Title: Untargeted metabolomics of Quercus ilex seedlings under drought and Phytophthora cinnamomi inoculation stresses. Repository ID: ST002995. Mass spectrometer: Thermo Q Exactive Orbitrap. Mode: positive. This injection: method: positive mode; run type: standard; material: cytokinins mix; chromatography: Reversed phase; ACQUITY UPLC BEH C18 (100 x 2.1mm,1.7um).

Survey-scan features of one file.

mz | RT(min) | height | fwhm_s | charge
107.9714 | 13.60 | 1.7e5 | 27 | -
137.0959 | 13.61 | 1.6e5 | 7 | -
280.9039 | 13.64 | 1.8e5 | 27 | -
223.9675 | 13.64 | 1.5e5 | 46 | -
136.0617 | 13.65 | 1.4e5 | 12 | -
120.0196 | 13.67 | 1.3e5 | 13 | -
204.0078 | 13.67 | 1.2e5 | 17 | -
203.0161 | 13.68 | 2.3e5 | 45 | -
222.9684 | 13.68 | 1.7e5 | 69 | -
239.9354 | 13.69 | 1.8e5 | 47 | -
193.0858 | 13.69 | 1.4e5 | 19 | -
149.0959 | 13.69 | 1.3e5 | 82 | -
184.9885 | 13.71 | 1.6e5 | 21 | -
199.9371 | 13.72 | 1.1e5 | 8 | -
133.1010 | 13.73 | 1.3e5 | 14 | -
211.9403 | 13.73 | 1.3e5 | 42 | -
127.0349 | 13.75 | 1.4e5 | 17 | -
104.0704 | 13.75 | 1.2e5 | 18 | -
163.9874 | 13.76 | 2.3e5 | 14 | -
178.9635 | 13.76 | 1.5e5 | 26 | -
173.0444 | 13.76 | 1.2e5 | 19 | -
213.1125 | 13.76 | 1.0e5 | 10 | -
236.0712 | 13.78 | 1.4e5 | 12 | -
152.0704 | 13.78 | 1.3e5 | 17 | -
259.1473 | 13.78 | 1.2e5 | 16 | -
231.9315 | 13.79 | 1.3e5 | 24 | -
225.1483 | 13.79 | 1.3e5 | 50 | -
268.8907 | 13.80 | 1.3e5 | 40 | -
157.1221 | 13.82 | 1.1e5 | 10 | -
120.9807 | 13.83 | 8.9e5 | 41 | -
167.9636 | 13.83 | 1.3e5 | 16 | -
88.9523 | 13.83 | 1.2e5 | 9 | -
129.0908 | 13.83 | 1.2e5 | 17 | -
230.9286 | 13.84 | 1.6e5 | 20 | -
181.0859 | 13.84 | 1.2e5 | 75 | -
307.9046 | 13.84 | 1.2e5 | 26 | -
76.0392 | 13.86 | 1.4e5 | 50 | -
371.1008 | 13.86 | 1.2e5 | 8 | -
72.0806 | 13.88 | 1.1e5 | 7 | -
430.8619 | 13.90 | 1.3e5 | 18 | -
309.2269 | 13.90 | 1.2e5 | 19 | -
137.0960 | 13.90 | 1.2e5 | 33 | -
136.0617 | 13.90 | 1.0e5 | 5 | -
141.9832 | 13.92 | 1.3e5 | 10 | -
173.0777 | 13.92 | 1.2e5 | 9 | -
427.4327 | 13.92 | 1.1e5 | 14 | -
120.0197 | 13.94 | 1.2e5 | 11 | -
216.9193 | 13.95 | 2.9e5 | 70 | -
163.9838 | 13.95 | 2.3e5 | 19 | -
297.9203 | 13.95 | 1.3e5 | 34 | -
199.9371 | 13.98 | 1.1e5 | 11 | -
111.0552 | 13.99 | 1.0e5 | 7 | -
178.9635 | 14.01 | 1.1e5 | 7 | -
252.9585 | 14.02 | 1.4e5 | 33 | -
145.9973 | 14.03 | 1.7e5 | 55 | -
313.8883 | 14.05 | 1.1e5 | 19 | -
127.1116 | 14.05 | 1.0e5 | 12 | -
217.0679 | 14.06 | 1.0e5 | 7 | -
135.0439 | 14.06 | 9.2e4 | 8 | -
188.9244 | 14.07 | 1.0e5 | 11 | -
217.1044 | 14.09 | 1.1e5 | 11 | -
178.9591 | 14.10 | 8.0e4 | 4 | -
97.0647 | 14.13 | 1.0e5 | 18 | -
157.0860 | 14.14 | 1.0e5 | 7 | -
133.1010 | 14.14 | 1.0e5 | 8 | -
143.0020 | 14.17 | 2.9e5 | 52 | -
261.9170 | 14.17 | 1.0e5 | 11 | -
346.8541 | 14.17 | 1.0e5 | 5 | -
158.9765 | 14.18 | 2.2e5 | 41 | -
199.1691 | 14.18 | 1.1e5 | 25 | -
94.0651 | 14.18 | 9.9e4 | 10 | -
167.9637 | 14.18 | 9.8e4 | 20 | -
290.9144 | 14.20 | 1.7e5 | 71 | -
114.9640 | 14.20 | 1.1e5 | 10 | -
256.9398 | 14.21 | 1.7e5 | 77 | -
163.9830 | 14.21 | 1.4e5 | 25 | -
217.9537 | 14.21 | 1.2e5 | 34 | -
111.0552 | 14.21 | 9.4e4 | 9 | -
267.8829 | 14.22 | 4.5e5 | 48 | -
146.9941 | 14.22 | 1.7e5 | 69 | -
327.8494 | 14.22 | 1.6e5 | 44 | -
213.9163 | 14.22 | 1.2e5 | 31 | -
187.9166 | 14.24 | 1.9e5 | 41 | -
85.0647 | 14.24 | 1.2e5 | 53 | -
127.1116 | 14.24 | 1.1e5 | 39 | -
114.0548 | 14.24 | 1.0e5 | 34 | -
173.9921 | 14.25 | 1.7e5 | 59 | -
152.9973 | 14.25 | 1.4e5 | 36 | -
73.9447 | 14.25 | 1.2e5 | 33 | -
165.9624 | 14.25 | 1.1e5 | 30 | -
158.9721 | 14.25 | 9.5e4 | 7 | -
133.9499 | 14.25 | 9.4e4 | 13 | -
134.9867 | 14.27 | 1.6e5 | 45 | -
243.9064 | 14.28 | 7.5e5 | 47 | -
123.9452 | 14.28 | 2.0e5 | 41 | -
231.9323 | 14.28 | 1.7e5 | 31 | -
163.9708 | 14.28 | 1.6e5 | 9 | -
222.9745 | 14.28 | 1.5e5 | 57 | -
135.9562 | 14.28 | 9.9e4 | 17 | -
178.9591 | 14.28 | 8.5e4 | 5 | -
309.8934 | 14.29 | 1.3e5 | 40 | -
151.9651 | 14.29 | 1.2e5 | 39 | -
157.1221 | 14.29 | 1.1e5 | 45 | -
155.9743 | 14.29 | 1.1e5 | 45 | -
365.8598 | 14.29 | 9.6e4 | 8 | -
216.9792 | 14.29 | 8.9e4 | 7 | -
152.0704 | 14.29 | 8.8e4 | 17 | -
125.9609 | 14.31 | 3.1e5 | 31 | -
204.9687 | 14.31 | 2.9e5 | 59 | -
213.9224 | 14.31 | 2.4e5 | 31 | -
106.9918 | 14.31 | 1.9e5 | 45 | -
149.0596 | 14.31 | 1.2e5 | 8 | -
102.0548 | 14.31 | 9.9e4 | 12 | -
130.9817 | 14.32 | 5.9e5 | 47 | -
181.9506 | 14.32 | 2.2e5 | 37 | -
126.9553 | 14.32 | 1.5e5 | 39 | -
199.9432 | 14.32 | 1.3e5 | 39 | -
350.8809 | 14.32 | 1.1e5 | 7 | -
188.9244 | 14.32 | 9.9e4 | 8 | -
116.9661 | 14.33 | 1.7e5 | 34 | -
210.9479 | 14.33 | 1.1e5 | 29 | -
261.9169 | 14.33 | 1.1e5 | 8 | -
173.0778 | 14.33 | 1.0e5 | 16 | -
135.9452 | 14.35 | 1.3e6 | 36 | -
153.9557 | 14.35 | 6.5e5 | 35 | -
233.9220 | 14.35 | 4.4e5 | 47 | -
91.9553 | 14.35 | 1.7e5 | 58 | -
119.0338 | 14.35 | 1.6e5 | 56 | -
268.9665 | 14.35 | 9.1e4 | 5 | -
107.9503 | 14.36 | 3.2e5 | 41 | -
117.9345 | 14.36 | 2.0e5 | 34 | -
174.9888 | 14.36 | 1.8e5 | 48 | -
156.9659 | 14.36 | 1.5e5 | 36 | -
275.8782 | 14.36 | 1.4e5 | 45 | -
307.9045 | 14.36 | 9.3e4 | 23 | -
132.9980 | 14.37 | 1.1e5 | 22 | -
135.0440 | 14.37 | 9.5e4 | 7 | -
345.8610 | 14.39 | 1.5e5 | 35 | -
137.0959 | 14.39 | 1.0e5 | 15 | -
346.8540 | 14.39 | 9.3e4 | 5 | -
84.0806 | 14.39 | 8.0e4 | 7 | -
120.9807 | 14.40 | 9.6e5 | 23 | -
117.9456 | 14.40 | 1.4e5 | 40 | -
99.0551 | 14.40 | 1.2e5 | 19 | -
94.0651 | 14.42 | 9.4e4 | 7 | -
193.9891 | 14.43 | 9.5e4 | 7 | -
130.9663 | 14.46 | 1.7e5 | 23 | -
178.9591 | 14.46 | 8.3e4 | 11 | -
125.9861 | 14.47 | 8.5e5 | 29 | -
88.9523 | 14.47 | 9.1e4 | 11 | -
163.9833 | 14.48 | 1.4e5 | 34 | -
172.9844 | 14.48 | 1.0e5 | 6 | -
103.1309 | 14.51 | 9.9e4 | 12 | -
197.1171 | 14.51 | 9.1e4 | 7 | -
173.0445 | 14.51 | 8.4e4 | 9 | -
125.9860 | 14.52 | 9.5e5 | 3 | -
120.9806 | 14.52 | 7.6e5 | 8 | -
425.8264 | 14.52 | 1.4e5 | 74 | -
133.1010 | 14.52 | 9.1e4 | 3 | -
230.9354 | 14.55 | 9.8e4 | 13 | -
111.0552 | 14.55 | 9.4e4 | 5 | -
250.9552 | 14.55 | 8.4e4 | 7 | -
127.0499 | 14.57 | 1.0e5 | 11 | -
268.9661 | 14.57 | 1.0e5 | 11 | -
160.9597 | 14.57 | 9.4e4 | 4 | -
199.1691 | 14.58 | 8.4e4 | 6 | -
125.9861 | 14.59 | 1.1e6 | 5 | -
181.1221 | 14.59 | 1.0e5 | 18 | -
77.0203 | 14.61 | 1.3e5 | 6 | -
345.8608 | 14.61 | 1.1e5 | 8 | -
392.2874 | 14.61 | 1.0e5 | 8 | -
172.9690 | 14.62 | 1.2e5 | 18 | -
79.0177 | 14.63 | 3.9e5 | 9 | -
430.8618 | 14.63 | 1.1e5 | 37 | -
218.9575 | 14.65 | 1.3e5 | 21 | -
99.0551 | 14.65 | 9.1e4 | 8 | -
273.1670 | 14.66 | 9.1e4 | 7 | -
234.9074 | 14.66 | 8.5e4 | 5 | -
111.0552 | 14.67 | 9.3e4 | 3 | -
202.1801 | 14.67 | 9.2e4 | 4 | -
114.0548 | 14.67 | 8.7e4 | 9 | -
185.9373 | 14.70 | 1.1e5 | 29 | -
112.0391 | 14.70 | 1.0e5 | 17 | -
156.9818 | 14.70 | 9.4e4 | 23 | -
132.1018 | 14.70 | 9.4e4 | 8 | -
137.1323 | 14.70 | 9.2e4 | 7 | -
127.0153 | 14.70 | 7.5e4 | 12 | -
171.1378 | 14.72 | 8.9e4 | 10 | -
189.0047 | 14.72 | 8.4e4 | 14 | -
174.9887 | 14.74 | 9.5e4 | 8 | -
137.0959 | 14.76 | 1.0e5 | 12 | -
163.9874 | 14.76 | 9.9e4 | 15 | -
121.0283 | 14.76 | 9.3e4 | 9 | -
91.9553 | 14.76 | 8.5e4 | 7 | -
290.9146 | 14.77 | 9.3e4 | 7 | -
97.0647 | 14.78 | 1.0e5 | 20 | -
88.1119 | 14.80 | 1.0e5 | 15 | -
275.8783 | 14.81 | 9.8e4 | 11 | -
182.0236 | 14.81 | 8.9e4 | 6 | -
207.9855 | 14.84 | 9.2e4 | 16 | -
256.9743 | 14.84 | 8.0e4 | 13 | -
172.9863 | 14.85 | 9.6e4 | 7 | -
111.0552 | 14.88 | 9.5e4 | 7 | -
223.0636 | 14.89 | 9.4e4 | 9 | -
163.9872 | 14.92 | 9.1e4 | 3 | -
